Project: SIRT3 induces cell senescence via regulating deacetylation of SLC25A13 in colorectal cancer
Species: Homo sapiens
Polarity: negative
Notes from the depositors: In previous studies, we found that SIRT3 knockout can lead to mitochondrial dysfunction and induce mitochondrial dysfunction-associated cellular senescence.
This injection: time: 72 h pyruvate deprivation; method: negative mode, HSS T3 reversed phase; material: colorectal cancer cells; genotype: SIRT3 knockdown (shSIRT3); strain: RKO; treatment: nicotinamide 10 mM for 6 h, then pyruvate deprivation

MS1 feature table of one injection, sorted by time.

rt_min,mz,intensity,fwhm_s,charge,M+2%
0.17,88.9862,1.5e7,6,-,-
0.24,88.9862,1.3e7,5,-,-
0.31,88.9862,1.5e7,11,-,-
0.49,89.0226,1.8e7,7,-,-
0.53,88.9862,1.5e7,19,-,-
0.54,235.9247,8.7e6,35,-,-
0.57,190.9268,9.6e6,40,-,-
0.57,207.9296,7.1e6,35,-,-
0.57,307.8547,3.0e6,30,-,-
0.59,231.9303,3.5e6,39,-,-
0.61,241.8976,5.0e6,35,-,-
0.63,89.0225,1.9e7,18,-,-
0.63,214.8785,3.6e6,37,-,-
0.66,304.9075,4.6e6,4,-,-
0.66,275.9047,3.2e6,4,-,-
0.66,175.9669,3.1e6,4,-,-
0.66,289.9479,3.1e6,4,-,-
0.67,158.9767,2.7e7,5,1,15
0.67,272.9578,1.0e7,4,1,27
0.67,159.9775,3.3e6,5,1,-
0.67,130.9817,3.0e6,5,1,17
0.69,226.9645,8.7e6,4,1,13
0.74,87.0069,3.6e6,5,-,-
0.74,314.9310,3.4e6,4,-,-
0.74,246.9435,2.9e6,4,-,-
0.75,112.9837,1.6e8,6,1,1
0.75,316.9464,1.2e8,4,1,-
0.75,384.9337,9.5e7,4,1,-
0.75,248.9591,9.2e7,4,1,1
0.75,452.9210,8.9e7,4,-,-
0.75,520.9081,7.5e7,4,-,-
0.75,588.8952,6.6e7,4,-,-
0.75,180.9713,4.2e7,5,1,-
0.75,690.8759,1.4e7,4,-,-
0.75,928.8313,1.2e7,4,1,-
0.75,400.9074,8.2e6,4,-,-
0.75,622.8886,7.3e6,4,1,-
0.75,332.9204,6.6e6,4,-,-
0.75,732.8566,5.9e6,4,-,-
0.75,766.8500,5.6e6,4,-,-
0.75,725.8727,5.1e6,4,-,-
0.75,834.8374,5.0e6,4,-,-
0.75,664.8695,4.3e6,4,1,-
0.75,759.3647,3.9e6,4,-,-
0.75,793.3584,3.3e6,4,-,-
0.75,264.9332,3.1e6,4,-,-
0.75,630.8755,2.4e6,4,-,-
0.78,164.9553,6.6e7,3,-,-
0.80,222.9143,1.2e7,3,-,-
0.80,244.8964,1.2e7,3,-,-
0.80,274.8861,7.7e6,3,-,-
0.80,290.9020,4.6e6,3,-,-
0.80,246.8935,3.7e6,3,-,-
0.80,238.9304,3.1e6,5,-,-
0.80,276.8830,2.9e6,3,-,-
0.81,102.9550,4.7e7,3,-,-
0.82,104.9520,1.6e7,5,-,-
0.82,220.8697,1.4e7,5,-,-
0.82,218.8727,1.3e7,5,-,-
0.82,288.8575,1.0e7,4,-,-
0.82,160.9137,9.1e6,5,-,-
0.82,346.8158,7.3e6,4,-,-
0.82,228.9016,7.3e6,4,-,-
0.82,344.8187,5.7e6,4,-,-
0.82,230.8986,5.2e6,4,-,-
0.82,170.9425,4.5e6,5,-,-
0.82,294.8025,3.8e6,5,-,-
0.82,348.8126,3.5e6,4,-,-
0.82,282.8227,3.3e6,4,-,-
0.82,290.8545,2.9e6,4,-,-
0.82,356.8447,2.4e6,3,-,-
0.84,92.9262,1.7e8,3,-,-
0.84,278.8286,2.7e7,4,-,-
0.84,276.8315,2.1e7,5,-,-
0.84,280.8256,1.3e7,5,-,-
0.84,336.7872,1.1e7,5,-,-
0.84,286.8604,1.0e7,4,-,-
0.84,334.7900,7.8e6,5,-,-
0.84,338.7840,7.1e6,5,-,-
0.84,162.9107,6.0e6,5,-,-
0.84,452.7041,4.7e6,6,-,-
0.84,222.8668,4.2e6,5,-,-
0.84,396.7423,4.0e6,4,-,-
0.84,404.7742,3.9e6,4,-,-
0.84,570.6179,3.8e6,4,-,-
0.84,462.7330,3.6e6,4,-,-
0.84,568.6209,3.3e6,4,-,-
0.84,292.8055,3.0e6,4,-,-
0.84,580.6465,2.9e6,3,-,-
0.84,464.7297,2.8e6,4,-,-
0.84,512.6598,2.8e6,4,-,-
0.84,352.7611,2.6e6,4,-,-
0.85,94.9232,1.2e8,8,-,-
0.85,150.8848,2.1e7,5,-,-
0.85,96.9202,2.0e7,7,-,-
0.85,154.0604,1.3e7,4,-,-
0.85,352.7817,5.1e6,7,-,-
0.85,394.7455,5.0e6,6,-,-
0.85,454.7012,4.8e6,5,-,-
0.85,350.7847,4.5e6,7,-,-
0.85,124.0055,4.3e6,8,-,-
0.85,282.7767,3.5e6,6,-,-
0.85,392.7504,2.7e6,8,-,-
0.85,412.7370,2.6e6,8,-,-
0.85,456.6984,2.6e6,4,-,-
0.87,92.9262,1.9e8,9,-,-
0.87,268.7999,4.4e7,6,-,-
0.87,270.7970,2.9e7,6,-,-
0.87,266.8028,2.8e7,6,-,-
0.87,152.8819,2.2e7,9,-,-
0.87,210.8409,1.6e7,8,-,-
0.87,326.7583,1.5e7,6,-,-
0.87,208.8438,1.1e7,7,-,-
0.87,328.7554,1.1e7,5,-,-
0.87,272.7940,9.0e6,6,-,-
0.87,212.8379,7.8e6,8,-,-
0.87,154.8789,7.5e6,9,-,-
0.87,386.7139,7.2e6,4,-,-
0.87,324.7612,7.1e6,6,-,-
0.87,560.5889,6.6e6,4,-,-
0.87,502.6307,6.4e6,4,-,-
0.87,284.7738,6.3e6,6,-,-
0.87,384.7168,6.0e6,5,-,-
0.87,444.6722,5.8e6,4,-,-
0.87,562.5858,5.4e6,4,-,-
0.87,500.6335,5.2e6,4,-,-
0.87,410.7401,4.8e6,8,-,-
0.87,176.0079,4.8e6,4,-,-
0.87,286.7709,4.8e6,6,-,-
0.87,330.7524,4.8e6,6,-,-
0.87,558.5916,4.6e6,3,-,-
0.87,504.6278,4.5e6,4,-,-
0.87,292.8263,4.4e6,10,-,-
0.87,468.6984,4.1e6,6,1,81
0.87,446.6693,4.1e6,3,-,-
0.87,388.7109,3.6e6,5,-,-
0.87,564.5830,3.5e6,4,-,-
0.87,576.5630,3.2e6,5,-,-
0.87,578.5600,3.1e6,4,-,-
0.87,382.7197,3.1e6,5,-,-
0.87,794.4201,2.6e6,3,-,-
0.87,342.7322,2.5e6,6,-,-
0.87,526.6569,2.4e6,7,1,88
0.88,388.7584,9.0e6,8,-,-
0.88,442.6751,5.7e6,5,-,-
0.88,386.7613,5.2e6,7,-,-
0.88,390.7554,5.0e6,8,-,-
0.88,108.9001,3.5e6,11,-,-
0.88,110.8970,2.7e6,11,-,-
0.88,173.1027,2.7e6,4,-,-
0.88,504.6757,2.6e6,4,-,-
0.88,506.6723,2.5e6,4,-,-
0.89,215.0314,1.8e8,4,1,33
0.89,96.9677,1.0e8,3,-,-
0.89,146.0441,9.2e7,4,1,-
0.89,78.9572,4.8e7,3,-,-
0.89,204.0030,1.7e7,4,1,31
0.89,330.7999,1.2e7,8,-,-
0.89,225.9851,1.1e7,4,-,-
0.89,118.0491,9.9e6,5,-,-
0.89,328.8028,8.1e6,8,-,-
0.89,132.0284,5.5e6,5,-,-
0.89,217.0468,4.9e6,3,-,-
0.89,283.9440,4.3e6,4,-,-
0.89,165.0387,4.3e6,4,-,-
0.89,292.0711,4.0e6,5,-,-
0.89,227.9821,3.7e6,4,-,-
0.89,275.0529,3.1e6,4,-,-
0.89,168.0260,3.0e6,4,-,-
0.89,285.9410,2.8e6,3,-,-
0.89,145.0601,2.5e6,5,-,-
0.91,135.0280,4.3e7,3,1,-
0.91,245.0421,3.2e7,3,1,21
0.91,187.0363,1.9e7,3,-,-
0.91,156.9235,1.8e7,4,-,-
0.91,195.0495,1.7e7,4,1,-
0.91,152.9940,1.3e7,4,-,-
0.91,128.0335,9.0e6,5,-,-
0.91,189.0333,5.9e6,3,1,-
0.91,332.7969,5.8e6,8,-,-
0.91,174.0441,5.0e6,4,-,-
0.91,274.8386,3.8e6,11,-,-
0.91,176.0412,3.5e6,4,-,-
0.91,214.0472,3.2e6,8,-,-
0.91,345.9439,3.1e6,4,-,-
0.91,140.0100,2.8e6,8,-,-
0.91,287.9856,2.7e6,4,-,-
0.92,212.8854,1.8e7,8,-,-
0.92,270.8444,1.2e7,8,-,-
0.92,272.8415,1.2e7,8,-,-
0.92,214.8825,1.2e7,8,-,-
0.92,266.0036,7.2e6,4,-,-
0.92,300.0477,5.6e6,6,-,-
0.92,392.7999,5.4e6,8,-,-
0.92,248.8623,4.4e6,7,-,-
0.94,256.0582,2.1e8,4,1,32
0.94,78.9572,6.2e7,5,-,-
0.94,154.9264,6.1e7,6,-,-
0.94,132.9444,2.8e7,6,-,-
0.94,216.9270,2.4e7,5,-,-
